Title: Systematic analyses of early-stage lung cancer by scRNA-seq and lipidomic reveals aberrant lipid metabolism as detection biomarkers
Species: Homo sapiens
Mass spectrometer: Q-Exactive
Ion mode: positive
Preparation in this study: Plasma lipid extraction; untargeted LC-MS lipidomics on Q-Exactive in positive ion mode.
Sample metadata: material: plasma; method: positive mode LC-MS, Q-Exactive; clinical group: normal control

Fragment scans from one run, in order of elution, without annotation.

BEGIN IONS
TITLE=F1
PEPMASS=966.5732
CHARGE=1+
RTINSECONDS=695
86.097 37
91.931 10
125.000 11
146.983 15
184.074 100
711.555 28
712.560 9
907.502 10
908.493 7
966.575 35
END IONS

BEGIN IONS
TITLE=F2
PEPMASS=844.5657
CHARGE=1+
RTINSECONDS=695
60.082 4
86.097 18
87.100 2
91.932 2
125.000 11
184.074 100
185.078 9
186.079 4
785.579 2
844.568 7
END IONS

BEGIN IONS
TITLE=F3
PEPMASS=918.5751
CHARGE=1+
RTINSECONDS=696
71.074 2
86.097 20
98.985 1
104.108 2
125.000 12
184.074 100
185.078 4
918.580 16
END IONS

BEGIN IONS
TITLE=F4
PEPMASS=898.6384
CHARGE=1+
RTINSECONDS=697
71.074 2
86.097 21
104.108 2
125.000 11
146.983 4
184.074 100
185.078 6
679.526 2
840.592 11
841.595 4
END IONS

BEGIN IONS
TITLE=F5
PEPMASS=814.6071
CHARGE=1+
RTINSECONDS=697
60.082 3
86.097 15
104.108 1
125.000 8
184.074 100
185.078 3
756.556 14
757.561 5
END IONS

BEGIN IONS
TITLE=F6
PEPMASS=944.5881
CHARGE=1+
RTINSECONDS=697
71.074 2
86.097 22
98.985 1
104.108 2
125.000 12
146.982 2
184.074 100
185.077 4
908.618 2
944.593 11
END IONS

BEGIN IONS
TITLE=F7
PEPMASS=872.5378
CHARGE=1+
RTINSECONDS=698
71.074 2
86.097 25
125.000 9
146.982 13
184.074 100
185.078 4
621.488 4
653.513 4
804.553 9
872.538 13
END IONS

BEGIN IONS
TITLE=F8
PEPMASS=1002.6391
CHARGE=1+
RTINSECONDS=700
71.074 1
86.097 22
125.001 10
146.982 3
184.074 100
185.077 4
908.597 1
944.589 15
945.590 7
END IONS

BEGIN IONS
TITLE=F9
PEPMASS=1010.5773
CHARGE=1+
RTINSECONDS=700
71.074 2
86.097 22
91.931 3
98.985 2
125.000 13
146.982 2
184.074 100
185.077 4
942.553 2
1010.580 17
END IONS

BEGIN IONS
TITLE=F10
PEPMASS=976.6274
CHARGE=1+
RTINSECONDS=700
71.074 2
86.097 21
91.930 1
98.985 2
104.108 1
125.000 13
184.074 100
185.078 3
918.578 23
919.583 9
END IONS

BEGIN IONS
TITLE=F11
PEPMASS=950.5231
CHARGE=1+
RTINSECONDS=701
71.074 3
86.097 20
104.108 1
125.000 10
146.983 1
184.074 100
185.078 10
186.079 2
950.532 5
END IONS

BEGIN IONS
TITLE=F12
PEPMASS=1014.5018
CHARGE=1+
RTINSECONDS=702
71.074 2
86.097 22
91.933 2
98.985 3
104.107 1
125.000 15
184.074 100
185.077 6
198.090 1
978.544 2
END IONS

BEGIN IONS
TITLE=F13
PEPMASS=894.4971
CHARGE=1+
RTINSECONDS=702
71.074 1
86.097 22
91.931 1
125.000 11
146.982 5
184.074 100
185.078 7
186.078 1
639.497 3
894.501 13
END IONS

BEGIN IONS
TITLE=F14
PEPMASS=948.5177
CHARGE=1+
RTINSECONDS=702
71.074 2
86.097 20
87.101 2
98.985 2
104.108 2
125.000 12
184.074 100
185.078 8
186.079 2
912.549 2
END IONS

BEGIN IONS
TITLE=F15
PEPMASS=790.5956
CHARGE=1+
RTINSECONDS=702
59.061 4
60.082 4
86.097 22
125.000 9
146.982 10
184.074 100
185.078 4
607.473 4
731.463 3
758.570 7
END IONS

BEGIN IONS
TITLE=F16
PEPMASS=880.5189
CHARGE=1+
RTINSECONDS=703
71.074 2
86.097 21
87.100 2
125.000 11
146.982 4
184.074 100
185.078 8
186.078 1
880.514 6
END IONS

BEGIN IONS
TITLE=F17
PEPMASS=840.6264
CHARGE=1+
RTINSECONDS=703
60.082 3
71.074 1
86.097 16
104.108 1
125.000 9
184.074 100
185.078 4
782.571 11
783.576 3
END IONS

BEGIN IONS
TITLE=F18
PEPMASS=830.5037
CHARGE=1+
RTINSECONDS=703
60.082 4
71.074 1
86.097 19
87.100 2
104.108 1
125.000 11
184.074 100
185.078 8
186.079 2
830.502 6
END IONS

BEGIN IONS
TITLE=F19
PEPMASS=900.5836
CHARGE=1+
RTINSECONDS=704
86.097 19
91.929 3
104.108 1
125.000 10
146.982 2
184.074 100
185.078 5
900.594 8
END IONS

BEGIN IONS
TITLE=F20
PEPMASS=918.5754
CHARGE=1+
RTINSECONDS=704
71.074 1
86.097 18
104.108 2
125.000 10
184.074 100
185.077 3
918.579 13
END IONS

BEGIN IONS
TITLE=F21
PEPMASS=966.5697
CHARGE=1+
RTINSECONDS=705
71.074 2
86.097 32
125.000 15
146.982 8
184.074 100
185.077 6
709.537 2
711.556 12
930.588 6
966.556 17
END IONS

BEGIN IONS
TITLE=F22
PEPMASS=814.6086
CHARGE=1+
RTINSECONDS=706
59.061 2
60.082 3
86.097 16
91.931 2
104.108 1
125.000 7
184.074 100
185.077 3
756.556 15
757.559 6
END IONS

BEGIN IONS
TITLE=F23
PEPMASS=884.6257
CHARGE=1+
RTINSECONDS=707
71.074 1
86.097 18
104.108 1
125.000 8
184.074 100
185.078 3
826.575 17
827.578 5
END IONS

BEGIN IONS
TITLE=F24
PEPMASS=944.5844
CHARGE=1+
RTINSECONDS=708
71.074 2
86.097 23
98.985 2
125.000 12
184.074 100
185.077 4
686.550 2
876.595 2
908.616 3
944.587 10
END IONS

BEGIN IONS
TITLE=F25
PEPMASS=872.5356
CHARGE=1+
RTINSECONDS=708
86.097 24
91.928 2
104.108 2
125.000 12
146.982 8
184.074 100
185.077 3
653.515 2
804.554 5
872.540 11
END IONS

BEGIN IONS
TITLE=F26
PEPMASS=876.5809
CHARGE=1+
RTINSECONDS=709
86.097 22
125.000 11
146.982 5
184.074 100
185.077 5
655.530 3
838.594 2
839.605 3
840.606 3
876.590 5
END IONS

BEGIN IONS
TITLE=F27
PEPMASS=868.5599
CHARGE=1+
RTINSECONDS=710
71.074 3
86.097 24
125.000 11
184.074 100
185.077 7
186.079 1
810.584 1
868.565 10
END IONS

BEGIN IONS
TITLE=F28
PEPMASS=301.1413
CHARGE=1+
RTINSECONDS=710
70.902 1
91.930 11
93.058 1
102.092 2
106.066 7
121.100 1
123.116 2
201.055 1
283.177 2
301.142 100
END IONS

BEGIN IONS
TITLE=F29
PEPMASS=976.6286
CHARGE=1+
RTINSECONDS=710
71.074 1
86.097 18
104.108 2
125.000 10
184.074 100
185.078 4
918.578 23
919.581 9
END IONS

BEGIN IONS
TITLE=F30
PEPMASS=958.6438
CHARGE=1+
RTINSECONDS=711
71.074 1
86.097 21
91.929 5
125.000 10
146.982 1
184.074 100
185.078 5
900.445 2
900.592 17
901.594 5
END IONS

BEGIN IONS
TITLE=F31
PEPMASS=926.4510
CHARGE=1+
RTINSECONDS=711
71.074 2
86.097 25
87.100 1
91.930 1
125.000 15
146.982 3
184.050 1
184.074 100
185.077 9
926.441 7
END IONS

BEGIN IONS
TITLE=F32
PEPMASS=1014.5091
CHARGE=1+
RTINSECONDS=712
71.074 2
86.097 21
91.930 2
98.985 3
104.108 2
125.000 14
184.074 100
185.078 6
978.537 2
1014.515 13
END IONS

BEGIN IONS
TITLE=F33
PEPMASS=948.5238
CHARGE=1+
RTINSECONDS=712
71.074 2
86.097 23
98.985 2
104.108 2
125.000 12
184.074 100
185.078 8
671.535 2
912.543 2
948.525 7
END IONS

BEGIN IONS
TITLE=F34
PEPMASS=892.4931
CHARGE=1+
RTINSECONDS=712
71.074 2
86.097 20
91.933 2
125.000 11
184.074 100
185.078 7
833.585 2
892.504 8
END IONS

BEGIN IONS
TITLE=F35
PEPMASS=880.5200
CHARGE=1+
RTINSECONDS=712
86.097 20
91.932 5
125.000 11
146.983 3
184.074 100
185.078 6
822.602 4
880.517 3
END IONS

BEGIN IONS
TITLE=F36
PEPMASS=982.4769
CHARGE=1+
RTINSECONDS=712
71.074 4
86.097 28
98.985 2
125.000 16
146.982 2
184.074 100
185.078 6
186.079 2
198.089 2
946.505 1
END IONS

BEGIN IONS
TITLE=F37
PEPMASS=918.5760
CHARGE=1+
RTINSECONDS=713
71.074 2
86.097 20
98.985 1
104.108 2
125.000 11
184.048 1
184.074 100
185.078 3
918.579 13
END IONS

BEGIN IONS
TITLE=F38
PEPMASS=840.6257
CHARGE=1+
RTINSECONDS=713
60.082 4
71.074 1
86.097 17
104.108 1
125.000 8
184.074 100
185.078 5
198.089 2
782.571 12
783.574 3
END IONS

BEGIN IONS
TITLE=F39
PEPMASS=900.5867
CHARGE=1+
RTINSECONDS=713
71.074 2
86.097 20
98.985 1
104.108 1
125.000 12
184.074 100
185.078 4
900.587 6
END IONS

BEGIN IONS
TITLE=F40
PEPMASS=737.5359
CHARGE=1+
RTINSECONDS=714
86.097 14
104.108 3
125.000 8
184.074 100
185.077 3
280.264 3
554.471 12
555.476 4
597.491 6
737.538 8
END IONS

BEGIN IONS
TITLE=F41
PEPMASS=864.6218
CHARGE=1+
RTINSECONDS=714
60.082 3
71.074 1
86.097 17
104.108 1
125.000 9
184.074 100
185.078 3
806.571 15
807.575 5
END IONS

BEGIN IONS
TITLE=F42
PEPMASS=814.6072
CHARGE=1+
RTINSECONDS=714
59.061 2
60.082 3
86.097 15
91.931 1
104.108 1
125.000 8
184.074 100
185.077 3
756.556 15
757.561 5
END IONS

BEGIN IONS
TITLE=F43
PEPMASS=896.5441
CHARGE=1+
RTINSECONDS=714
86.097 45
125.000 10
146.982 38
184.074 100
185.077 6
645.488 34
646.492 10
769.481 9
828.554 58
829.557 23
END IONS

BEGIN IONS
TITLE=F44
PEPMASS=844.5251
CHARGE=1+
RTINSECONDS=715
60.082 4
71.074 5
86.097 36
91.929 4
125.000 10
162.956 7
184.074 100
185.078 5
661.518 3
785.447 5
END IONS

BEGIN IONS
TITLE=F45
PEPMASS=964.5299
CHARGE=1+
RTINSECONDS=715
86.097 40
91.934 6
125.000 11
146.982 21
184.074 100
185.078 5
645.489 21
646.487 7
828.554 40
829.559 19
END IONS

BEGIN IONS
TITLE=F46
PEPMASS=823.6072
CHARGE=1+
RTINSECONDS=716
60.082 4
71.074 1
86.097 18
104.108 2
125.000 10
184.074 100
185.078 5
823.605 4
END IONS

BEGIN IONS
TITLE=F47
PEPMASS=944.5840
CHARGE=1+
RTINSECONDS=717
71.074 2
86.097 20
125.000 11
184.074 100
185.078 4
686.553 2
876.589 2
908.615 5
909.617 2
944.586 10
END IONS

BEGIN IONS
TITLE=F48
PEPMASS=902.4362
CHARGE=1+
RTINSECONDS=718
71.074 2
86.097 21
87.101 2
104.108 1
125.000 12
184.074 100
185.078 8
186.080 1
902.438 5
END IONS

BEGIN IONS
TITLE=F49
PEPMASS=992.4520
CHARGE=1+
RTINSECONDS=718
71.074 1
86.097 25
87.101 1
91.930 1
98.985 1
125.000 12
146.982 1
184.074 100
185.077 5
992.437 12
END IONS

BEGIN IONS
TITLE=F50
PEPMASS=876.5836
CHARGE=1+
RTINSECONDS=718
86.097 20
91.931 2
125.000 10
146.983 3
184.074 100
185.078 4
784.595 2
808.586 4
840.615 3
876.586 4
END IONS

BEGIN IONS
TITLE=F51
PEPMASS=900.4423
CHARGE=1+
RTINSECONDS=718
71.074 2
86.097 21
98.985 1
104.108 2
125.000 12
184.074 100
185.078 4
900.440 4
END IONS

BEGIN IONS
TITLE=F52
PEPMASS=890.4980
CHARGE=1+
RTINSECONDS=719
71.074 2
84.912 3
86.097 24
91.931 2
104.108 2
125.000 12
184.074 100
185.078 5
782.568 2
832.581 2
END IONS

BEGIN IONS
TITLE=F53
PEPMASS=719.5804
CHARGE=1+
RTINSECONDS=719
60.082 3
86.097 18
91.931 5
104.108 2
125.000 10
184.074 100
185.078 2
198.090 7
199.093 1
719.571 11
END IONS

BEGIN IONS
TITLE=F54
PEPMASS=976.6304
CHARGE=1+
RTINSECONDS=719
71.074 2
86.097 21
91.932 2
98.985 2
104.108 2
125.000 13
184.074 100
185.078 4
918.577 21
919.581 8
END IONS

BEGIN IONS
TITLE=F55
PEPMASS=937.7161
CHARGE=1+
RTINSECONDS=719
86.097 18
125.000 12
132.905 5
184.074 100
185.078 5
806.572 19
807.574 7
END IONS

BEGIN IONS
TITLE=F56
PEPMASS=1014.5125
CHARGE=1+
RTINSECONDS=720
71.074 2
86.097 23
91.930 1
98.985 2
104.108 2
125.000 13
184.074 100
185.078 5
978.540 3
1014.514 14
END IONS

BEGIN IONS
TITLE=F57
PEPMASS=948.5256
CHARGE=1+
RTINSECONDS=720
71.074 2
86.097 21
87.100 1
98.985 1
104.108 2
125.000 13
184.074 100
185.078 8
912.549 2
948.524 7
END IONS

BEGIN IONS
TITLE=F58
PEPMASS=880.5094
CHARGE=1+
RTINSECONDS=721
71.074 2
86.097 20
87.101 2
91.929 2
104.108 2
125.001 12
184.074 100
185.078 8
186.079 2
880.519 7
END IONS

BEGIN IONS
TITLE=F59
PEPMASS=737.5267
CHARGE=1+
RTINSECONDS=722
86.097 13
91.933 4
104.108 5
125.000 7
184.074 100
185.077 3
280.264 3
554.472 12
555.474 3
737.536 9
END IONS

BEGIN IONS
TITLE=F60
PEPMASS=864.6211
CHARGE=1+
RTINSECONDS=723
60.082 3
71.074 1
86.097 17
104.108 1
125.000 9
184.074 100
185.077 3
806.572 17
807.576 6
END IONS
